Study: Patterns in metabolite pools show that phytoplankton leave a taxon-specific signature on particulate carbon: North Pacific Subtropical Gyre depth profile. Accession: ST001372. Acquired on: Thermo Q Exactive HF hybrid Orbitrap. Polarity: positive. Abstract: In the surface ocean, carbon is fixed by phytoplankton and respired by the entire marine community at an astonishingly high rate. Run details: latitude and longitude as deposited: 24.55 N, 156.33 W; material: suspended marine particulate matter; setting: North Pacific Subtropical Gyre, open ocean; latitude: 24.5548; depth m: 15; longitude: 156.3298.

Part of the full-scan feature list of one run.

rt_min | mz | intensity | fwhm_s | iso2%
0.78 | 204.123 | 1.3e6 | 3 | -
0.78 | 379.148 | 1.1e6 | 2 | -
0.78 | 303.155 | 1.0e6 | 3 | -
0.78 | 115.087 | 9.1e5 | 4 | -
0.78 | 97.077 | 7.7e5 | 5 | -
0.78 | 99.092 | 7.6e5 | 3 | -
0.78 | 170.069 | 6.9e5 | 2 | -
0.78 | 219.134 | 6.3e5 | 2 | -
0.79 | 357.166 | 1.5e7 | 2 | 1
0.79 | 247.129 | 1.4e6 | 2 | -
0.79 | 133.099 | 1.4e6 | 3 | -
0.80 | 151.144 | 5.1e7 | 2 | -
0.80 | 98.058 | 2.6e6 | 2 | -
0.80 | 189.005 | 1.7e6 | 2 | -
0.80 | 167.023 | 1.6e6 | 2 | -
0.81 | 112.051 | 9.8e6 | 1 | -
0.81 | 186.055 | 1.2e6 | 2 | -
0.81 | 135.067 | 1.2e6 | 1 | -
0.81 | 227.082 | 1.1e6 | 2 | -
0.81 | 184.980 | 7.9e5 | 2 | -
0.81 | 162.998 | 7.6e5 | 2 | -
0.81 | 204.066 | 7.2e5 | 2 | -
0.81 | 182.030 | 7.0e5 | 2 | -
0.81 | 202.033 | 6.7e5 | 2 | -
0.81 | 269.126 | 1.2e6 | 2 | -
0.81 | 118.123 | 1.2e6 | 2 | -
0.81 | 298.097 | 1.1e6 | 1 | -
0.81 | 244.093 | 1.1e6 | 2 | -
0.81 | 399.145 | 9.0e5 | 1 | -
0.81 | 136.062 | 7.8e5 | 2 | -
0.82 | 348.071 | 3.6e6 | 2 | -
0.82 | 353.056 | 3.5e6 | 2 | -
0.82 | 141.007 | 2.9e6 | 6 | 35
0.82 | 370.053 | 2.1e6 | 2 | -
0.82 | 375.038 | 2.1e6 | 2 | -
0.82 | 182.033 | 1.7e6 | 6 | 41
0.82 | 159.017 | 1.5e6 | 7 | 45
0.82 | 152.071 | 1.0e6 | 2 | -
0.82 | 392.035 | 8.8e5 | 2 | -
0.82 | 397.020 | 8.6e5 | 2 | -
0.82 | 226.550 | 8.1e5 | 2 | -
0.82 | 229.043 | 7.8e5 | 2 | -
0.82 | 145.109 | 6.6e5 | 2 | -
0.82 | 117.991 | 6.4e5 | 8 | -
0.82 | 187.060 | 6.3e5 | 2 | -
0.84 | 138.055 | 1.6e7 | 4 | -
0.84 | 101.072 | 1.1e6 | 7 | -
0.84 | 126.103 | 8.7e5 | 6 | -
0.85 | 201.124 | 7.7e6 | 2 | -
0.85 | 124.042 | 1.7e6 | 3 | -
0.85 | 164.921 | 1.7e6 | 5 | -
0.85 | 130.098 | 6.3e5 | 2 | -
0.85 | 231.084 | 1.1e6 | 2 | -
0.86 | 347.145 | 1.5e6 | 3 | -
0.86 | 131.082 | 1.2e6 | 4 | -
0.87 | 157.097 | 7.1e5 | 5 | -
0.89 | 170.118 | 2.1e6 | 2 | -
0.89 | 214.090 | 4.2e7 | 174 | 5
0.89 | 95.050 | 3.5e6 | 157 | -
0.89 | 158.027 | 2.7e6 | 161 | -
0.89 | 141.001 | 1.6e6 | 171 | 5
0.90 | 160.133 | 1.5e7 | 2 | -
0.90 | 303.155 | 1.4e7 | 2 | -
0.90 | 193.090 | 1.4e7 | 2 | 5
0.90 | 153.074 | 4.3e6 | 1 | -
0.90 | 131.071 | 3.5e6 | 2 | -
0.90 | 171.085 | 3.3e6 | 2 | -
0.90 | 246.098 | 2.8e6 | 1 | -
0.90 | 112.051 | 2.4e6 | 2 | -
0.90 | 190.144 | 1.7e6 | 2 | -
0.90 | 204.123 | 1.6e6 | 2 | -
0.90 | 332.076 | 1.1e6 | 1 | -
0.90 | 228.135 | 9.9e5 | 1 | -
0.90 | 268.079 | 7.4e5 | 1 | -
0.90 | 307.084 | 6.8e5 | 1 | -
0.90 | 426.130 | 6.3e5 | 1 | -
0.90 | 124.040 | 1.5e7 | 2 | -
0.90 | 166.086 | 4.7e6 | 2 | -
0.90 | 158.118 | 2.5e6 | 2 | -
0.90 | 97.077 | 8.2e5 | 3 | -
0.91 | 259.129 | 4.3e6 | 1 | -
0.91 | 110.061 | 2.2e6 | 2 | -
0.91 | 204.079 | 1.2e6 | 1 | -
0.91 | 259.166 | 9.7e5 | 2 | -
0.91 | 242.150 | 9.2e5 | 1 | -
0.91 | 329.135 | 8.2e5 | 2 | -
0.91 | 139.050 | 8.0e5 | 1 | -
0.91 | 182.068 | 7.9e5 | 1 | -
0.91 | 136.062 | 1.4e7 | 2 | -
0.91 | 105.004 | 8.6e5 | 1 | -
0.92 | 288.203 | 9.4e5 | 2 | -
0.92 | 231.084 | 2.4e6 | 2 | -
0.93 | 152.057 | 5.3e7 | 2 | -
0.93 | 173.079 | 1.5e7 | 2 | 1
0.93 | 174.039 | 7.3e6 | 2 | -
0.93 | 285.145 | 6.5e6 | 2 | -
0.93 | 169.036 | 1.7e6 | 2 | -
0.93 | 196.021 | 8.4e5 | 2 | -
0.93 | 153.054 | 8.2e5 | 2 | -
0.94 | 215.089 | 7.1e5 | 2 | -
0.94 | 124.041 | 1.3e6 | 2 | -
0.95 | 233.100 | 4.7e6 | 2 | -
0.95 | 167.013 | 3.2e6 | 19 | -
0.95 | 215.090 | 1.6e6 | 2 | -
0.95 | 124.042 | 1.4e6 | 17 | -
0.96 | 416.178 | 2.0e6 | 2 | -
0.96 | 123.056 | 1.7e6 | 2 | -
0.96 | 438.160 | 6.7e5 | 2 | -
0.96 | 450.140 | 6.4e5 | 2 | 30
0.97 | 180.102 | 1.1e7 | 2 | -
0.97 | 317.135 | 2.6e6 | 2 | -
0.98 | 182.081 | 8.9e6 | 2 | -
0.98 | 136.076 | 2.9e6 | 2 | -
0.98 | 165.055 | 2.0e6 | 2 | -
0.98 | 164.067 | 1.5e6 | 18 | -
0.98 | 123.044 | 1.2e6 | 2 | -
0.98 | 127.039 | 9.5e5 | 2 | -
0.98 | 203.139 | 7.6e5 | 4 | -
0.98 | 119.050 | 6.8e5 | 2 | -
0.98 | 94.046 | 7.8e5 | 17 | -
1.01 | 261.145 | 1.2e6 | 3 | -
1.01 | 357.166 | 3.0e6 | 3 | -
1.02 | 285.145 | 1.6e6 | 2 | -
1.02 | 222.116 | 1.2e6 | 3 | -
1.02 | 206.121 | 9.4e5 | 2 | -
1.03 | 260.113 | 6.9e6 | 2 | -
1.03 | 121.040 | 1.3e6 | 2 | -
1.03 | 158.118 | 1.2e6 | 2 | -
1.03 | 282.095 | 8.5e5 | 2 | -
1.03 | 139.050 | 6.7e5 | 2 | -
1.03 | 100.113 | 1.1e6 | 2 | -
1.04 | 291.070 | 7.7e5 | 2 | -
1.05 | 231.084 | 8.9e5 | 3 | -
1.05 | 273.089 | 6.4e5 | 2 | -
1.05 | 268.104 | 1.5e7 | 2 | 1
1.05 | 136.062 | 2.4e6 | 3 | -
1.06 | 124.076 | 7.8e5 | 2 | -
1.07 | 217.105 | 1.6e8 | 2 | 1
1.07 | 240.181 | 5.5e6 | 3 | -
1.07 | 233.079 | 1.8e6 | 2 | 9
1.07 | 195.123 | 1.9e7 | 2 | 1
1.07 | 137.046 | 4.6e6 | 2 | -
1.07 | 168.052 | 2.1e6 | 2 | 3
1.07 | 301.140 | 9.8e5 | 3 | -
1.07 | 249.095 | 7.2e5 | 2 | -
1.09 | 116.071 | 2.5e6 | 2 | -
1.09 | 157.084 | 1.1e6 | 3 | -
1.10 | 153.074 | 8.4e5 | 2 | -
1.10 | 152.057 | 1.2e6 | 2 | -
1.11 | 164.057 | 3.7e6 | 2 | -
1.11 | 284.099 | 1.4e6 | 2 | -
1.12 | 174.137 | 9.2e5 | 2 | -
1.13 | 166.086 | 1.2e7 | 3 | -
1.13 | 120.081 | 1.1e7 | 3 | -
1.13 | 103.055 | 1.0e6 | 3 | -
1.16 | 285.145 | 1.4e7 | 5 | 1
1.17 | 313.176 | 6.5e5 | 4 | -
1.19 | 252.109 | 1.2e6 | 2 | -
1.20 | 182.068 | 1.9e6 | 2 | -
1.21 | 127.039 | 3.1e6 | 1 | -
1.21 | 113.024 | 8.2e5 | 1 | -
1.21 | 228.069 | 7.7e5 | 170 | -
1.21 | 111.045 | 7.4e5 | 1 | -
1.23 | 259.202 | 6.6e5 | 3 | -
1.24 | 194.118 | 7.1e5 | 4 | -
1.25 | 245.100 | 2.1e6 | 3 | -
1.32 | 261.131 | 3.5e6 | 2 | -
1.32 | 239.149 | 7.9e5 | 2 | -
1.32 | 100.076 | 7.6e5 | 5 | -
1.33 | 152.057 | 1.2e6 | 2 | -
1.38 | 208.134 | 1.1e6 | 3 | -
1.55 | 196.083 | 1.2e6 | 2 | -
1.59 | 391.285 | 7.7e5 | 198 | -
1.60 | 127.039 | 1.7e6 | 1 | -
1.60 | 289.126 | 3.0e7 | 4 | 1
1.60 | 312.202 | 5.1e6 | 4 | 1
1.60 | 267.144 | 4.5e6 | 4 | 1
1.60 | 284.171 | 2.1e6 | 4 | -
1.60 | 249.134 | 1.6e6 | 3 | -
1.62 | 114.092 | 2.8e6 | 6 | -
1.63 | 305.157 | 1.1e6 | 3 | -
1.63 | 194.068 | 1.2e6 | 2 | -
1.74 | 127.039 | 3.5e6 | 1 | -
1.74 | 102.092 | 2.8e6 | 5 | -
1.74 | 195.123 | 1.1e6 | 1 | -
1.74 | 136.062 | 8.2e5 | 3 | -
1.74 | 111.045 | 8.1e5 | 1 | -
1.74 | 113.024 | 6.4e5 | 1 | -
1.83 | 149.024 | 8.9e5 | 12 | -
1.84 | 127.039 | 1.4e6 | 2 | -
1.84 | 136.062 | 8.9e5 | 4 | -
1.92 | 136.062 | 6.4e5 | 2 | -
1.93 | 188.071 | 4.1e6 | 3 | -
1.93 | 205.097 | 3.2e6 | 3 | -
1.97 | 127.039 | 4.0e6 | 1 | -
1.97 | 111.045 | 1.0e6 | 1 | -
1.97 | 109.029 | 6.4e5 | 1 | -
2.09 | 333.152 | 7.9e5 | 4 | -
2.15 | 127.039 | 4.4e6 | 1 | -
2.15 | 111.045 | 2.5e6 | 1 | -
